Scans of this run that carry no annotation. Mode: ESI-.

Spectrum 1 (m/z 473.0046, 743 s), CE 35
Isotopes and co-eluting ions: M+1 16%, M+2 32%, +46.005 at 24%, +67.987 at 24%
92.995 11
108.990 8
112.985 8
154.992 7
164.996 7
186.998 11
192.989 7
204.989 10
205.159 15
216.989 7
240.989 9
242.986 8
245.002 9
248.996 8
252.989 10
262.994 8
265.008 8
278.985 22
280.984 9
284.995 7
289.008 7
298.992 15
304.984 7
326.986 7
328.982 100
348.989 42
352.983 7
368.994 13

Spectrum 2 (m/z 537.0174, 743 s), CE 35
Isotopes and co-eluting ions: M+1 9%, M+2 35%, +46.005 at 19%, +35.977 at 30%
68.995 11
92.995 9
94.995 11
100.933 13
112.985 16
130.992 9
146.987 13
170.987 13
210.999 9
216.989 9
224.995 9
248.995 13
252.989 9
266.986 8
269.001 9
272.997 9
278.984 11
286.993 9
289.008 9
302.985 28
304.984 9
313.007 9
322.991 19
324.990 10
352.982 100
372.988 50
392.994 26
413.000 10

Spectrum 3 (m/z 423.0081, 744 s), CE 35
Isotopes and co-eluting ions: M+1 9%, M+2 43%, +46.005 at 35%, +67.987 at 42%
68.995 12
92.995 19
100.933 9
108.990 11
112.985 12
116.995 12
130.992 10
146.987 11
152.996 8
154.992 10
170.987 8
178.992 9
192.989 9
198.999 8
204.989 12
222.999 9
228.988 11
230.987 13
248.995 16
250.993 9
266.985 11
268.983 9
278.985 100
298.992 84
314.985 10
316.982 8
318.998 28
342.980 10

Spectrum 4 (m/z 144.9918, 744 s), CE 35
83.930 5
99.925 12
100.933 100

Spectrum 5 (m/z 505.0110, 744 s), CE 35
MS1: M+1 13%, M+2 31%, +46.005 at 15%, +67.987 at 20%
68.995 7
94.994 6
100.933 7
108.990 7
112.985 8
146.987 8
170.987 6
192.989 8
204.989 8
216.989 11
236.996 6
257.002 6
264.989 7
266.986 14
272.996 6
274.993 6
276.990 7
290.986 27
292.984 7
296.995 7
310.992 10
312.990 8
316.983 8
340.982 100
358.993 6
360.988 37
380.995 21
401.001 10

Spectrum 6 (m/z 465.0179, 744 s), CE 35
92.995 19
96.960 75
108.990 24
112.985 22
116.928 15
146.987 15
154.992 18
170.987 15
204.989 17
214.992 25
216.989 27
228.989 23
234.998 18
244.983 15
252.988 66
255.004 20
256.983 17
261.013 15
266.986 22
268.983 15
272.995 48
276.990 17
280.983 65
290.985 20
300.990 100
320.996 59
341.002 38
361.009 16

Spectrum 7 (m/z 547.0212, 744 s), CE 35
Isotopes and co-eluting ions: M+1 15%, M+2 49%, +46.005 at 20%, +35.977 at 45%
112.985 33
152.996 21
170.987 23
178.992 24
192.989 22
216.989 24
222.999 20
226.993 22
252.990 22
264.989 22
268.984 21
276.988 33
282.998 28
290.985 28
296.995 40
303.004 43
314.985 84
317.001 28
323.010 57
334.992 45
337.007 22
342.980 100
343.017 28
362.986 73
363.024 31
382.992 71
402.999 39
423.007 20

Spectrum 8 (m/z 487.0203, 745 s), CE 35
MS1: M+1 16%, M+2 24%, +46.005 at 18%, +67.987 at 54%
68.995 9
92.995 11
108.990 7
112.985 9
128.996 7
146.987 10
180.989 7
192.989 10
204.989 12
216.989 8
219.005 7
220.984 7
228.990 9
246.999 8
252.989 12
254.986 9
266.986 18
272.995 15
274.993 8
278.986 7
290.986 9
302.986 100
316.982 15
322.992 94
338.987 7
342.998 55
363.004 24
383.012 8

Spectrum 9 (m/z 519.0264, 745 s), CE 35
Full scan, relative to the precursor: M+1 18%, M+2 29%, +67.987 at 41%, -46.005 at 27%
68.995 9
92.995 8
108.990 8
112.985 10
170.987 7
204.989 9
210.999 7
216.989 8
228.990 7
231.005 9
232.983 8
242.986 7
266.985 11
278.986 13
282.998 8
284.995 7
286.993 10
290.987 8
302.986 7
305.001 11
306.998 7
314.985 100
315.006 7
328.982 17
334.991 79
354.997 51
375.003 41
395.010 15

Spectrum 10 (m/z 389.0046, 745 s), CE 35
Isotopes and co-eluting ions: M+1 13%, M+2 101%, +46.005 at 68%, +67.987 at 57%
68.995 36
92.995 77
94.994 30
103.000 48
108.990 32
116.995 28
120.990 49
128.996 41
132.990 42
140.996 32
142.992 31
146.987 43
152.996 68
154.992 33
161.002 61
162.998 30
166.992 30
170.987 42
173.002 47
178.992 69
180.989 44
194.987 29
214.993 50
216.989 100
236.995 34
244.983 72
264.989 54
328.982 53

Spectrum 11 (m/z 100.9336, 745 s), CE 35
83.930 65
100.933 100

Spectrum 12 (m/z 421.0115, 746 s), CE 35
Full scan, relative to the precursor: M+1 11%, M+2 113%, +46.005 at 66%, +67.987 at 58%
92.995 50
112.985 29
116.995 32
128.996 33
130.992 29
132.990 40
140.996 30
146.987 49
152.996 48
154.992 50
161.002 35
170.987 45
173.002 52
178.993 47
190.992 33
192.989 35
198.998 27
204.989 29
210.998 33
228.989 100
248.995 57
256.983 77
266.985 62
269.001 27
276.989 55
296.996 40
316.982 32
340.982 40

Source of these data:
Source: Homo sapiens
Instrument: Thermo Orbitrap Fusion Lumos Tribrid
Time: day 28 after CAR T infusion
Material: bone marrow serum
Treatment: CD19 CAR T cell therapy
Clinical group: leukemia, short-term responder to CD19 CAR T therapy
Method: reversed-phase negative
Sample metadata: outcome: Short term responders
Study: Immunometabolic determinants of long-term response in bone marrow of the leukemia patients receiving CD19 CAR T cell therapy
